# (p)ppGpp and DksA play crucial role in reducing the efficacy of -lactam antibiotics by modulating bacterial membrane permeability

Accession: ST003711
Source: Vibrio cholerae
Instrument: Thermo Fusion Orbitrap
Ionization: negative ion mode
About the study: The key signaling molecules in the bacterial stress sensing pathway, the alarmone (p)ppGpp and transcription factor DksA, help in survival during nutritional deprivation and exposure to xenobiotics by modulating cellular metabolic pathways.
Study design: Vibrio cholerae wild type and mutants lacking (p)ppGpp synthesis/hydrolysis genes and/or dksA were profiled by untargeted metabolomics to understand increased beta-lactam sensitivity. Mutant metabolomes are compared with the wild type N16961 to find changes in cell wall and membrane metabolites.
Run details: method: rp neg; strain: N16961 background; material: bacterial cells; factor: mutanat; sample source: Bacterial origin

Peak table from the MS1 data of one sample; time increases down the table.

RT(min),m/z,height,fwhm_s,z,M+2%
13.30,216.8771,2.2e4,9,-,-
13.30,191.8551,1.9e4,7,-,-
13.30,188.9331,1.8e4,9,-,-
13.30,224.9089,1.8e4,7,-,-
13.30,241.8991,1.7e4,13,-,-
13.30,411.8814,1.7e4,7,-,-
13.30,172.8678,1.6e4,7,-,-
13.30,163.9287,1.5e4,16,-,-
13.30,275.9063,1.5e4,7,-,-
13.30,136.9097,1.5e4,9,-,-
13.30,307.8562,1.5e4,13,-,-
13.30,320.8865,1.4e4,9,-,-
13.30,144.9432,1.4e4,11,-,-
13.30,103.9200,1.4e4,7,-,-
13.30,141.8680,1.3e4,7,-,-
13.30,343.8937,1.2e4,7,-,-
13.30,126.8808,1.1e4,7,-,-
13.30,182.8966,1.0e4,9,-,-
13.30,199.8868,9.4e3,7,-,-
13.30,316.8747,8.5e3,9,-,-
13.30,159.8786,8.3e3,9,-,-
13.30,479.8695,4.8e3,9,-,-
13.30,409.0064,4.7e3,85,-,-
13.30,203.9367,3.9e3,20,-,-
13.30,547.8574,3.1e3,22,-,-
13.30,229.9373,2.9e3,22,-,-
13.30,334.8803,2.8e3,11,-,-
13.33,186.9340,9.0e3,14,-,-
13.33,367.9187,3.5e3,20,-,-
13.33,254.9172,3.1e3,14,-,-
13.33,211.9468,2.8e3,23,-,-
13.33,650.8688,2.6e3,14,-,-
13.36,244.9856,3.9e3,9,-,-
13.36,235.9088,3.4e3,29,-,-
13.36,111.0086,3.4e3,9,-,-
13.36,204.9934,3.2e3,23,-,-
13.36,254.9266,3.1e3,11,-,-
13.36,375.8437,2.6e3,13,-,-
13.36,130.9575,2.5e3,27,-,-
13.39,392.9303,4.1e3,25,-,-
13.39,157.8629,3.9e3,23,-,-
13.42,173.5506,6.3e3,19,-,-
13.42,468.8971,4.1e3,12,-,-
13.42,243.9470,4.1e3,23,-,-
13.42,605.8883,3.7e3,22,-,-
13.42,154.9327,2.8e3,30,-,-
13.45,132.8677,3.5e4,34,-,-
13.45,174.8288,5.2e3,30,-,-
13.45,208.9414,4.3e3,18,-,-
13.45,250.1451,3.5e3,21,-,-
13.45,442.9123,2.7e3,14,-,-
13.48,117.0192,2.9e4,94,-,-
13.48,91.2349,7.8e3,12,-,-
13.48,507.8761,4.1e3,48,-,-
13.48,232.9351,4.0e3,30,-,-
13.48,318.9298,3.9e3,29,-,-
13.48,383.0521,3.8e3,27,-,-
13.48,378.8967,3.7e3,41,-,-
13.48,165.8943,3.3e3,25,-,-
13.48,161.8940,2.5e3,16,-,-
13.51,147.9701,4.0e3,18,-,-
13.51,236.9366,3.9e3,50,-,-
13.51,479.8691,2.9e3,14,-,-
13.51,511.8530,2.8e3,18,-,-
13.51,132.0301,2.8e3,18,-,-
13.53,149.0243,5.2e3,46,-,-
13.53,365.8837,4.0e3,66,-,-
13.53,249.9050,3.8e3,16,-,-
13.53,158.0458,3.4e3,16,-,-
13.53,349.9123,3.1e3,12,-,-
13.56,433.8370,4.4e3,23,-,-
13.56,133.0141,3.2e3,21,-,-
13.59,160.8926,3.1e3,32,-,-
13.59,285.9431,2.4e3,12,-,-
13.62,215.9218,3.0e3,14,-,-
13.62,475.8375,2.8e3,9,-,-
13.65,252.9968,5.8e3,64,-,-
13.65,244.9856,4.2e3,18,-,-
13.65,372.9016,3.9e3,12,-,-
13.68,228.9634,3.5e3,11,-,-
13.68,186.8977,2.5e3,12,-,-
13.71,91.0143,1.3e4,9,-,-
13.71,606.0749,4.8e3,76,-,-
13.71,159.9818,4.3e3,80,-,-
13.71,238.9571,3.6e3,41,-,-
13.74,234.8559,3.2e3,16,-,-
13.74,323.9279,3.1e3,9,-,-
13.74,127.0763,2.9e3,16,-,-
13.77,167.9729,4.0e3,43,-,-
13.80,135.0309,3.9e3,14,-,-
13.80,123.0198,3.4e3,12,-,-
13.80,146.0457,2.9e3,14,-,-
13.83,116.0351,2.8e4,119,-,-
13.83,85.0293,3.4e3,9,-,-
13.83,140.0351,3.1e3,23,-,-
